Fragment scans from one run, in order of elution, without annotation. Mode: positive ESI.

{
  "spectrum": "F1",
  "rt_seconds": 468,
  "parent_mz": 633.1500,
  "ions": [[184.870,2.2],[223.044,1.0],[226.933,1.0],[294.848,1.0],[357.056,1.7],[531.212,1.1],[629.601,0.9],[633.150,100.0]]
}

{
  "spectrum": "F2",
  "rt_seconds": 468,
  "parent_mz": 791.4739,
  "ions": [[117.035,0.9],[133.074,0.7],[161.107,1.1],[162.051,3.6],[177.108,0.8],[184.051,1.1],[184.867,0.9],[226.932,1.3],[297.158,0.8],[333.230,1.8],[342.757,0.7],[446.696,1.0],[515.257,8.5],[516.271,1.2],[517.274,26.0],[518.275,7.0],[519.275,1.4],[633.509,1.2],[791.474,100.0]]
}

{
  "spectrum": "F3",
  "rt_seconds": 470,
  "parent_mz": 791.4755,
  "ions": [[143.006,4.3],[144.040,4.6],[158.940,7.0],[162.055,9.2],[184.869,8.0],[190.878,4.9],[200.929,8.4],[242.831,6.0],[284.795,8.0],[326.788,5.2],[346.782,6.9],[489.255,5.9],[515.262,10.7],[517.276,57.6],[518.289,11.1],[633.512,4.3],[684.469,4.5],[791.475,100.0]]
}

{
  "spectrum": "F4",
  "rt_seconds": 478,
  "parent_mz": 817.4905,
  "ions": [[91.021,0.8],[119.060,0.7],[145.022,0.8],[147.042,0.8],[148.040,0.8],[184.869,1.1],[185.866,0.8],[226.933,0.9],[239.077,1.3],[243.066,2.8],[284.795,0.9],[299.050,1.0],[342.766,1.0],[355.062,2.4],[359.018,0.9],[429.081,1.0],[515.259,22.0],[516.263,2.7],[517.272,2.2],[543.292,10.0],[544.294,5.5],[817.490,100.0]]
}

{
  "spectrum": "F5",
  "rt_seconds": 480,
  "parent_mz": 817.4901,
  "ions": [[243.066,1.9],[515.259,14.4],[516.263,5.3],[517.267,0.7],[543.291,12.7],[544.294,3.9],[545.291,0.6],[817.490,100.0]]
}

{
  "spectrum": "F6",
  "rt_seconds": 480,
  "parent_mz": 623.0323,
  "ions": [[289.930,5.2],[331.943,8.9],[351.950,5.2],[353.945,5.4],[393.963,16.5],[413.971,11.8],[415.965,10.0],[455.984,15.1],[457.980,4.9],[475.990,20.9],[477.984,33.1],[478.979,4.6],[540.004,87.3],[541.008,9.7],[558.016,30.6],[623.031,100.0]]
}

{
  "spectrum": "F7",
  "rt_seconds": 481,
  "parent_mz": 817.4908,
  "ions": [[147.090,0.9],[184.868,0.8],[226.934,0.9],[243.066,3.2],[284.800,1.0],[299.047,1.4],[325.205,0.9],[342.761,0.8],[352.798,0.8],[359.020,0.8],[359.254,1.0],[360.315,1.9],[413.261,2.5],[427.203,0.9],[446.706,1.0],[515.259,23.5],[516.261,4.7],[517.262,1.6],[543.289,17.2],[544.296,4.6],[545.290,1.4],[817.491,100.0]]
}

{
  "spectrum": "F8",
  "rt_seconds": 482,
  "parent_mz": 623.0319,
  "ions": [[269.922,4.3],[289.932,4.4],[331.942,9.1],[333.938,4.9],[351.951,7.8],[353.949,4.0],[393.963,19.6],[411.974,4.0],[413.971,12.5],[415.966,11.0],[455.982,13.9],[475.990,17.8],[477.986,33.0],[478.987,4.0],[540.004,83.6],[541.006,9.6],[558.015,27.3],[623.032,100.0]]
}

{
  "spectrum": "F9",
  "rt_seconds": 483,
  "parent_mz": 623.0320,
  "ions": [[269.921,4.5],[289.931,5.4],[292.913,4.0],[331.943,7.9],[351.950,6.2],[393.963,18.6],[395.959,4.9],[413.970,10.1],[415.966,13.0],[455.982,13.8],[457.980,5.0],[475.991,19.0],[477.985,33.8],[540.003,84.4],[541.006,10.4],[558.015,25.9],[623.032,100.0]]
}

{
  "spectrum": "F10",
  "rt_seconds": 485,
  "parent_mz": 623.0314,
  "ions": [[269.921,4.1],[289.928,3.9],[331.944,9.5],[351.950,7.6],[353.948,4.0],[393.962,17.4],[413.972,10.1],[415.966,12.6],[455.982,16.2],[457.979,5.1],[475.989,20.4],[477.986,33.9],[540.004,92.4],[541.006,11.5],[558.014,28.0],[623.032,100.0]]
}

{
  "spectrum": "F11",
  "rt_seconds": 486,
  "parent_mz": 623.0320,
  "ions": [[274.920,4.1],[289.930,7.2],[329.945,4.5],[331.944,11.5],[333.940,4.5],[351.952,9.6],[353.946,4.9],[373.956,5.4],[393.963,22.8],[413.971,15.9],[415.965,14.7],[455.982,19.3],[457.978,6.6],[475.989,19.6],[477.985,43.0],[478.986,4.7],[540.003,97.1],[541.007,11.8],[558.014,35.3],[623.032,100.0]]
}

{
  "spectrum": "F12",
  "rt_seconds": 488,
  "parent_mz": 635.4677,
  "ions": [[91.021,18.1],[119.055,24.0],[121.073,18.9],[131.058,16.1],[133.074,29.0],[135.089,21.1],[147.091,20.9],[149.107,20.3],[159.095,22.5],[161.109,34.9],[173.109,21.6],[175.125,23.5],[185.111,21.5],[187.126,20.1],[201.144,20.9],[259.189,17.1],[267.197,25.2],[285.208,20.5],[333.233,86.4],[334.234,22.0],[359.250,25.2],[635.466,100.0]]
}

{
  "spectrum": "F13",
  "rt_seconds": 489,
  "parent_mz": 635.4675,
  "ions": [[105.038,22.4],[109.070,23.8],[119.056,30.6],[121.072,32.7],[131.056,31.5],[145.075,26.5],[159.092,27.2],[161.108,46.7],[173.110,28.0],[175.125,23.6],[185.111,22.2],[189.143,20.5],[199.128,19.7],[201.144,26.6],[267.194,22.7],[285.208,31.6],[333.230,86.0],[334.234,20.6],[359.248,24.1],[543.419,19.5],[633.151,40.3],[635.466,100.0]]
}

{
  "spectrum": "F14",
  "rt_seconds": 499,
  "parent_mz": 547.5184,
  "ions": [[184.867,2.5],[210.166,100.0],[211.170,15.2],[227.194,21.4],[228.198,4.5],[530.491,4.2],[547.513,2.4]]
}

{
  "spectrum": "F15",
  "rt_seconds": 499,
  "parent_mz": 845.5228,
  "ions": [[93.038,0.7],[121.074,0.7],[159.093,0.6],[161.111,0.6],[216.906,1.0],[250.164,1.3],[300.120,0.6],[333.233,1.3],[385.264,0.8],[420.889,0.6],[517.272,18.3],[518.280,4.7],[519.284,2.0],[543.290,1.4],[544.294,1.4],[547.325,0.9],[569.310,3.0],[570.315,2.4],[571.330,0.6],[707.169,1.6],[708.186,0.8],[845.523,100.0]]
}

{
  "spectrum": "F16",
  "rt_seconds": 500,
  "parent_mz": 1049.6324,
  "ions": [[163.036,1.0],[281.035,1.0],[284.800,1.1],[286.233,1.3],[313.260,2.0],[351.244,1.1],[446.711,1.0],[546.638,1.2],[793.383,1.6],[794.360,0.9],[845.543,1.4],[846.540,1.0],[1047.695,1.1],[1049.630,100.0]]
}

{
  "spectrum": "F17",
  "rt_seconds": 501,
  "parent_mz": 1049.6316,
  "ions": [[140.042,1.2],[299.051,1.5],[355.064,1.2],[524.468,1.3],[546.633,2.5],[765.360,1.1],[793.393,2.0],[1047.695,1.1],[1049.633,100.0]]
}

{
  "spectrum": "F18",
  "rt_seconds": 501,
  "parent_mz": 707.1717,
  "ions": [[167.030,0.8],[184.052,1.0],[184.869,1.6],[200.932,0.8],[223.045,0.8],[248.864,0.8],[266.985,0.8],[284.799,1.0],[284.996,1.1],[285.232,1.2],[297.071,0.8],[299.047,0.9],[301.049,1.8],[313.261,1.7],[355.059,2.9],[356.056,2.0],[357.061,1.6],[358.060,1.0],[371.089,0.9],[372.094,0.9],[447.112,1.4],[707.171,100.0]]
}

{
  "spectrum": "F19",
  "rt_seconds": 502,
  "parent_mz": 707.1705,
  "ions": [[184.867,6.2],[200.931,1.9],[225.038,2.0],[242.833,1.6],[252.863,1.9],[284.797,4.4],[285.999,1.6],[299.050,2.5],[346.775,3.1],[357.058,4.6],[431.083,1.9],[707.172,100.0]]
}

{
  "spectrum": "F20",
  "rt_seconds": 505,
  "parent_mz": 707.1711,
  "ions": [[90.946,7.0],[158.940,8.8],[184.867,20.5],[185.861,5.6],[200.933,7.9],[284.802,13.0],[285.799,6.8],[352.790,6.5],[446.707,8.2],[607.395,5.4],[707.170,100.0]]
}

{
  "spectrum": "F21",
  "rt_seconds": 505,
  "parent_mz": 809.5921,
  "ions": [[123.091,8.8],[179.162,14.7],[184.865,9.7],[206.047,100.0],[226.935,8.6],[257.212,55.1],[274.240,20.0],[275.225,9.3],[284.802,12.7],[294.264,30.7],[390.328,17.9],[480.293,38.7],[481.293,8.5],[549.484,29.7],[550.492,22.4],[551.494,15.2],[568.512,22.2],[569.505,12.2],[586.524,8.5],[791.583,42.9],[792.586,26.5],[809.594,21.1]]
}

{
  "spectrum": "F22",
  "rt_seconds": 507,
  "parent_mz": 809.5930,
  "ions": [[95.053,10.4],[179.158,9.4],[188.033,12.2],[206.046,100.0],[207.051,8.7],[257.212,55.5],[258.214,9.3],[274.236,27.5],[275.241,10.7],[294.265,20.2],[390.328,9.8],[408.339,12.3],[480.293,21.4],[481.297,8.5],[549.492,16.6],[550.496,23.3],[568.508,24.8],[569.510,14.3],[613.406,15.4],[791.585,36.2],[792.585,21.2],[809.589,12.5]]
}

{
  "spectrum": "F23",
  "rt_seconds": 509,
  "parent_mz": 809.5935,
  "ions": [[109.070,8.1],[188.035,10.4],[206.046,100.0],[207.049,8.5],[257.211,44.3],[258.214,8.9],[274.238,23.0],[275.234,8.7],[294.266,22.3],[390.327,10.6],[408.340,8.7],[480.293,28.0],[481.294,8.4],[549.487,12.1],[550.498,16.4],[568.507,28.9],[569.514,10.2],[586.518,8.4],[613.403,8.8],[791.579,35.8],[792.588,20.2],[809.591,24.4]]
}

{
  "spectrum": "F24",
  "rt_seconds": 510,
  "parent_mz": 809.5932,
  "ions": [[170.022,8.8],[179.157,12.8],[188.034,9.9],[206.047,100.0],[257.212,44.0],[258.215,10.0],[274.238,20.4],[275.223,8.1],[294.267,24.5],[295.271,7.7],[390.328,17.1],[408.340,9.9],[480.289,28.3],[481.293,9.7],[550.496,13.6],[568.506,25.2],[569.512,10.4],[586.516,10.7],[613.405,9.5],[791.583,41.5],[792.583,22.5],[809.592,14.1]]
}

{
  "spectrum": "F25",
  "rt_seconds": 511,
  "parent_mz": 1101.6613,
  "ions": [[140.041,0.7],[164.040,0.7],[313.262,1.4],[314.263,1.1],[355.074,0.6],[549.671,0.6],[555.624,0.7],[577.517,0.6],[821.411,2.3],[845.422,0.8],[1098.741,0.6],[1099.715,0.7],[1101.663,100.0]]
}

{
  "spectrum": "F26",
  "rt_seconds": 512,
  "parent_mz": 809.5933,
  "ions": [[95.053,6.5],[179.157,8.0],[188.033,8.2],[206.046,100.0],[207.050,7.4],[257.210,40.4],[258.215,10.0],[274.239,23.4],[294.266,28.5],[390.329,12.3],[480.291,26.8],[481.293,7.5],[549.484,6.5],[550.494,8.6],[568.506,20.2],[569.513,8.0],[586.517,11.8],[613.408,9.5],[791.581,34.6],[792.583,17.4],[793.585,7.3],[809.590,16.9]]
}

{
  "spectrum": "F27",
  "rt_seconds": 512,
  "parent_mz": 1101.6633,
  "ions": [[216.907,0.6],[263.219,0.6],[313.266,2.0],[314.267,0.8],[337.267,1.0],[575.505,0.5],[821.418,1.2],[822.422,0.7],[845.419,1.5],[1101.664,100.0]]
}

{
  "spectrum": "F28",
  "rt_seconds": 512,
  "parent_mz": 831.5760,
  "ions": [[184.867,4.7],[283.006,40.5],[284.010,2.3],[284.803,4.0],[346.784,3.2],[352.794,2.9],[355.063,2.4],[369.163,2.7],[422.824,2.6],[549.485,7.8],[550.496,3.5],[566.673,2.9],[626.401,2.3],[626.513,100.0],[627.518,38.9],[628.523,14.2],[747.034,3.3],[771.512,2.5],[772.506,3.0],[828.621,5.8],[829.033,4.8],[831.575,27.1]]
}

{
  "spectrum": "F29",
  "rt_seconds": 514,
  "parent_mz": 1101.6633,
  "ions": [[352.792,2.0],[576.516,2.2],[821.423,2.6],[854.565,1.9],[937.597,2.2],[1101.662,100.0]]
}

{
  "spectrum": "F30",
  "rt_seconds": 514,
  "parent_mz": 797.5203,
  "ions": [[184.869,3.7],[227.936,3.7],[284.798,6.7],[285.799,4.6],[286.805,3.0],[342.774,3.0],[346.778,3.4],[517.269,17.4],[518.277,4.6],[521.305,5.1],[629.418,29.0],[630.421,12.4],[795.546,5.5],[797.518,100.0]]
}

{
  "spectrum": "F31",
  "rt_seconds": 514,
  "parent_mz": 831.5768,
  "ions": [[158.940,2.4],[184.047,3.2],[184.866,2.9],[200.931,3.0],[221.063,2.3],[228.029,2.6],[282.809,2.9],[283.006,39.5],[284.801,5.7],[352.790,3.4],[355.062,2.6],[369.776,2.7],[549.486,9.0],[626.511,100.0],[627.453,2.8],[627.513,34.5],[628.525,6.6],[629.421,2.6],[827.601,3.0],[828.626,4.8],[829.038,3.0],[831.572,16.6]]
}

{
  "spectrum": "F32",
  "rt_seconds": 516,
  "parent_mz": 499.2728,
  "ions": [[90.944,3.1],[115.935,3.4],[162.885,9.5],[184.867,14.4],[242.830,2.9],[252.862,6.2],[284.809,3.8],[346.776,3.6],[497.381,5.7],[499.273,100.0]]
}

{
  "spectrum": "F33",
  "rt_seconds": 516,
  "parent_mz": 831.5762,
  "ions": [[104.075,3.1],[111.086,3.7],[177.145,3.4],[190.880,3.3],[223.047,2.9],[226.933,3.4],[228.031,3.4],[283.003,25.0],[284.801,3.9],[352.793,3.1],[355.061,5.3],[446.710,2.7],[499.271,7.4],[549.486,11.9],[550.487,4.6],[571.463,3.0],[626.511,100.0],[627.513,43.5],[628.515,10.2],[827.610,6.6],[828.621,3.0],[831.577,25.9]]
}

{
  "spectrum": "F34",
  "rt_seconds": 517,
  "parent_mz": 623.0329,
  "ions": [[289.930,5.3],[331.944,8.4],[351.952,5.3],[393.964,18.3],[413.970,11.3],[415.967,10.7],[455.981,14.3],[457.979,4.7],[475.991,16.6],[477.985,36.2],[540.004,77.8],[541.007,9.0],[558.016,29.5],[623.032,100.0]]
}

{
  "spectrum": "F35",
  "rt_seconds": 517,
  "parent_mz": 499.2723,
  "ions": [[90.944,3.0],[107.934,2.2],[126.948,2.2],[151.049,2.7],[158.940,2.3],[162.884,7.3],[184.866,10.7],[190.881,2.2],[226.936,3.3],[252.859,4.2],[284.805,4.1],[285.805,3.3],[346.778,2.4],[357.195,2.5],[499.271,100.0]]
}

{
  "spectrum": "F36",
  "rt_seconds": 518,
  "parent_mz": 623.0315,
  "ions": [[125.963,4.0],[289.930,6.0],[331.944,11.4],[351.949,8.1],[353.947,4.4],[393.964,19.2],[395.957,3.9],[413.970,12.3],[415.966,10.9],[455.983,16.7],[457.980,5.8],[475.990,18.3],[477.986,38.4],[540.004,86.9],[541.006,10.2],[558.014,30.7],[623.032,100.0]]
}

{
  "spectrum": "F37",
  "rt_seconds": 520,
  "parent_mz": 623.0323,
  "ions": [[125.963,4.9],[287.936,4.6],[289.931,6.3],[290.914,4.8],[291.925,4.4],[329.949,4.3],[331.944,9.8],[351.951,7.5],[353.946,4.4],[393.962,23.6],[395.960,4.6],[413.971,12.7],[415.964,11.9],[455.981,17.3],[457.977,6.8],[475.990,21.4],[477.985,35.7],[478.982,5.5],[540.004,92.7],[541.006,12.0],[558.016,31.0],[623.032,100.0]]
}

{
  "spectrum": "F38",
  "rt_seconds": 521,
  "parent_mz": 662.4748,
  "ions": [[90.943,5.8],[109.069,5.2],[123.090,7.0],[135.087,3.1],[149.104,6.8],[158.941,6.5],[162.884,4.2],[184.866,4.6],[200.932,4.4],[205.177,3.8],[206.874,3.2],[226.935,5.8],[266.233,7.3],[284.801,13.8],[297.222,4.0],[299.244,6.7],[311.281,3.5],[446.710,5.2],[495.262,4.2],[521.452,100.0],[522.454,30.2],[523.467,3.2]]
}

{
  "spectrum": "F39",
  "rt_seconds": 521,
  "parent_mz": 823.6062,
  "ions": [[104.075,10.3],[176.070,9.4],[220.064,100.0],[221.065,10.7],[226.932,5.4],[238.075,9.7],[257.209,7.9],[274.238,9.1],[275.231,5.0],[284.800,9.5],[294.263,4.9],[352.789,7.3],[390.332,4.8],[568.500,4.3],[627.415,10.0],[628.432,4.5],[655.433,5.1],[656.435,7.6],[805.599,23.3],[806.598,9.7],[821.584,10.0],[823.611,45.6]]
}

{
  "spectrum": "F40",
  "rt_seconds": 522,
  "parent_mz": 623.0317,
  "ions": [[269.924,3.9],[289.930,6.3],[290.915,3.7],[331.944,9.7],[351.950,7.1],[353.943,3.6],[373.955,4.8],[393.961,20.0],[413.971,11.9],[415.967,10.9],[455.982,15.4],[457.981,5.3],[475.989,18.5],[477.985,31.1],[478.981,3.6],[540.004,91.5],[541.008,10.2],[558.014,26.3],[623.031,100.0]]
}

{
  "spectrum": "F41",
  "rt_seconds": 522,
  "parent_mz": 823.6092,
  "ions": [[176.067,9.3],[179.157,4.5],[184.041,4.3],[220.063,100.0],[221.066,13.4],[226.934,4.4],[238.074,14.5],[257.210,7.3],[274.238,5.2],[284.797,3.6],[320.861,3.7],[494.308,4.7],[627.432,6.8],[655.435,35.5],[656.441,25.1],[657.434,7.0],[805.599,15.7],[806.595,12.6],[807.604,3.9],[820.572,10.8],[821.578,8.7],[823.608,61.6]]
}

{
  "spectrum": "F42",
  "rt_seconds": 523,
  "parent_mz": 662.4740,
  "ions": [[83.049,4.1],[184.867,14.8],[187.131,4.0],[190.882,4.1],[226.936,5.2],[242.836,4.1],[262.235,4.0],[266.233,5.2],[284.799,17.5],[297.231,3.9],[302.814,8.2],[342.760,6.5],[495.253,5.3],[521.455,100.0],[522.456,18.8],[523.463,5.3],[622.032,12.0]]
}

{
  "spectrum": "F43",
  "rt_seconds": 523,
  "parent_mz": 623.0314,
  "ions": [[289.931,7.2],[291.923,3.7],[331.944,11.7],[333.939,4.1],[351.951,7.8],[353.944,3.8],[393.962,14.0],[395.959,4.0],[413.971,10.4],[415.964,10.7],[455.983,16.3],[457.977,6.1],[475.990,16.8],[477.985,30.3],[478.983,4.1],[540.004,83.8],[541.007,9.8],[558.016,27.2],[623.032,100.0]]
}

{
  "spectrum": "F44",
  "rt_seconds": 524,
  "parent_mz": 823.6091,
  "ions": [[104.076,6.0],[176.068,10.0],[202.052,5.9],[220.063,100.0],[221.068,15.7],[238.075,17.4],[257.211,13.8],[258.216,5.4],[274.239,9.5],[294.270,6.8],[390.337,5.6],[494.310,7.9],[627.422,11.0],[628.426,8.5],[655.433,43.9],[656.439,17.3],[657.438,8.5],[805.604,18.3],[806.607,13.5],[820.587,8.5],[821.566,6.8],[823.608,70.5]]
}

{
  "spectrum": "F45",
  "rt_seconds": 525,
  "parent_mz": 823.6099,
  "ions": [[104.076,9.2],[132.075,6.5],[176.068,5.0],[202.048,4.3],[220.063,100.0],[221.066,5.7],[226.932,5.2],[238.075,16.4],[257.211,12.9],[274.241,7.9],[284.804,5.1],[390.326,4.9],[550.502,4.4],[568.505,4.4],[627.416,11.1],[655.433,22.5],[656.440,11.7],[805.599,20.0],[806.598,13.6],[820.578,7.9],[821.588,4.7],[823.607,43.9]]
}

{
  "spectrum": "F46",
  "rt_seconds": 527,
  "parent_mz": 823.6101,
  "ions": [[176.070,14.6],[179.156,4.7],[202.053,6.9],[220.064,100.0],[221.064,12.4],[238.076,18.7],[257.211,14.2],[274.239,11.0],[275.226,6.2],[294.266,4.5],[342.763,4.6],[494.312,7.8],[586.512,4.7],[627.422,14.6],[628.424,5.6],[655.436,5.3],[805.602,19.7],[806.603,16.1],[807.604,3.9],[820.583,8.9],[821.578,9.5],[823.606,69.1]]
}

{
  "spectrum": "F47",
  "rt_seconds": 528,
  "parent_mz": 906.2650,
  "ions": [[149.019,13.7],[167.031,11.5],[221.067,11.4],[225.027,22.9],[239.079,44.8],[240.078,10.6],[295.092,20.7],[299.047,29.0],[300.049,14.2],[341.007,17.2],[342.007,10.8],[355.059,100.0],[356.065,24.1],[357.055,12.4],[359.020,37.6],[360.019,15.2],[361.019,11.9],[415.034,14.2],[429.084,67.8],[430.079,24.4],[431.081,14.2],[631.256,14.1]]
}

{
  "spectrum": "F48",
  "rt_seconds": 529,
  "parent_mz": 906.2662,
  "ions": [[149.020,7.4],[221.067,34.4],[225.022,12.8],[239.077,39.0],[240.078,9.1],[281.038,13.7],[295.090,9.9],[296.096,9.7],[299.049,36.4],[300.051,12.6],[341.009,18.2],[355.059,100.0],[356.060,19.4],[357.057,11.3],[359.021,37.9],[360.015,13.3],[415.034,16.6],[417.034,9.0],[429.083,82.1],[430.083,19.9],[431.079,15.4],[631.246,11.3]]
}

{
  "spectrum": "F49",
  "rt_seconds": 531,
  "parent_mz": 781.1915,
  "ions": [[73.014,1.4],[107.936,1.3],[184.868,2.1],[223.045,3.8],[225.029,1.5],[283.032,2.7],[284.804,2.0],[284.996,1.7],[299.049,2.3],[300.050,1.5],[342.763,1.4],[355.059,8.3],[356.062,2.5],[357.062,4.6],[358.057,1.3],[359.015,1.7],[360.018,2.2],[361.018,3.1],[371.092,1.8],[373.092,1.5],[430.070,1.5],[781.190,100.0]]
}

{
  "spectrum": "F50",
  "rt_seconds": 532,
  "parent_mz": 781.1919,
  "ions": [[223.044,3.6],[224.044,3.0],[225.040,3.2],[267.983,2.0],[284.801,3.5],[284.996,4.0],[299.054,5.3],[300.049,2.5],[342.766,2.0],[352.791,1.9],[355.059,8.8],[356.062,3.6],[357.057,7.8],[359.022,3.8],[360.018,2.9],[361.019,3.9],[373.092,1.9],[374.091,2.7],[429.086,3.1],[657.468,2.1],[658.459,3.2],[781.192,100.0]]
}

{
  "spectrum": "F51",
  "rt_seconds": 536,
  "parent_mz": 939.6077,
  "ions": [[226.933,4.9],[284.801,6.5],[939.610,100.0]]
}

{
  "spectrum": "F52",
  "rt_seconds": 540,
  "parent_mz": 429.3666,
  "ions": [[90.945,20.2],[109.070,5.0],[158.939,6.4],[163.055,5.4],[163.087,26.4],[165.067,100.0],[166.070,5.9],[173.109,6.1],[177.070,10.4],[184.866,6.2],[191.086,19.0],[201.109,5.8],[205.104,17.2],[215.122,4.6],[219.119,13.3],[226.933,4.7],[233.134,8.4],[247.151,5.4],[367.176,6.2],[427.203,7.0],[427.298,23.1],[429.368,15.5]]
}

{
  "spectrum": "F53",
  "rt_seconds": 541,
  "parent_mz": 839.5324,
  "ions": [[199.003,0.9],[226.934,1.3],[284.800,1.1],[313.260,2.9],[314.262,1.2],[351.227,1.1],[467.296,0.7],[483.287,0.8],[511.285,14.2],[512.288,4.4],[555.283,0.8],[583.287,9.1],[584.287,3.2],[663.490,3.8],[664.505,1.7],[665.517,1.1],[683.476,2.8],[684.467,2.0],[705.504,1.5],[706.515,1.2],[837.070,0.8],[839.532,100.0]]
}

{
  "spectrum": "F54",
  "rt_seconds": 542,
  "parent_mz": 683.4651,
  "ions": [[172.095,4.0],[244.830,4.1],[333.237,4.0],[341.006,4.8],[351.214,6.5],[355.208,3.9],[407.245,5.9],[549.324,3.9],[605.408,4.2],[680.441,7.1],[681.451,5.9],[683.465,100.0]]
}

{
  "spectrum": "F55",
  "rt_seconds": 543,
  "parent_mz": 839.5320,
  "ions": [[112.994,0.5],[199.002,0.6],[313.260,0.9],[335.248,0.7],[351.216,0.8],[423.259,0.5],[449.293,0.6],[483.287,1.9],[484.295,0.6],[511.286,11.3],[512.290,3.4],[513.289,0.8],[529.288,0.6],[555.292,1.1],[583.289,10.9],[584.293,2.9],[663.492,3.2],[664.503,1.7],[683.481,0.5],[705.501,0.5],[839.535,100.0]]
}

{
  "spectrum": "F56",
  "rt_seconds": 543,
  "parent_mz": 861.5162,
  "ions": [[107.935,1.6],[190.880,2.4],[223.049,1.8],[226.932,1.7],[301.202,3.8],[320.852,1.8],[384.733,1.8],[515.258,2.7],[533.267,14.3],[534.271,3.9],[565.397,1.5],[587.257,2.4],[605.273,11.7],[606.281,3.6],[633.449,2.3],[799.553,2.1],[843.508,1.9],[858.211,3.1],[859.214,1.5],[861.515,100.0]]
}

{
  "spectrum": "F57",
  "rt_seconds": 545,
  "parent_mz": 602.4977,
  "ions": [[90.942,3.6],[104.076,20.4],[132.074,11.9],[158.944,3.0],[162.887,2.0],[190.880,1.9],[226.931,2.3],[237.059,2.8],[284.800,1.8],[599.506,3.0],[602.499,100.0]]
}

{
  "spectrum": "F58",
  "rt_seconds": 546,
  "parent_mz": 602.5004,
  "ions": [[86.061,1.3],[104.076,21.4],[105.080,2.2],[132.074,10.8],[184.869,2.1],[237.066,4.0],[238.065,1.8],[437.186,2.3],[602.498,100.0]]
}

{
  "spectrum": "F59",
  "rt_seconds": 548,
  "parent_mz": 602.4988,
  "ions": [[104.076,42.0],[105.077,3.3],[130.976,1.7],[132.075,11.4],[158.939,1.9],[184.866,2.0],[226.933,1.8],[237.062,5.9],[252.131,1.6],[284.807,2.5],[599.493,1.8],[602.499,100.0]]
}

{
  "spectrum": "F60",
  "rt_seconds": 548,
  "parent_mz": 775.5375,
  "ions": [[239.216,0.9],[281.035,1.4],[284.812,0.9],[313.262,2.3],[335.246,0.9],[355.060,1.8],[359.021,1.0],[371.090,1.0],[437.180,1.0],[476.327,1.1],[497.304,15.6],[498.309,4.2],[499.315,1.5],[519.288,5.1],[520.287,1.3],[633.158,1.2],[659.462,0.9],[709.482,26.9],[710.489,14.5],[711.488,1.6],[772.626,1.3],[775.538,100.0]]
}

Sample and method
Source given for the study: Rivulariaceae
MS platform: maXis
Study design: Extracts and solid-phase extraction (SPE) fractions of cyanobacteria (Rivulariaceae) were analysed by LC-MS/MS for molecular networking. The runs include crude extracts, SPE fractions, methanol blanks and QC samples; no treatment comparison is designed.
Preparation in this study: Cyanobacteria extracts and SPE fractions; UltiMate 3000 UPLC, Kinetex 1.7 um C18 column (50x2.1 mm), maXis Impact HD Q-TOF, ESI.
This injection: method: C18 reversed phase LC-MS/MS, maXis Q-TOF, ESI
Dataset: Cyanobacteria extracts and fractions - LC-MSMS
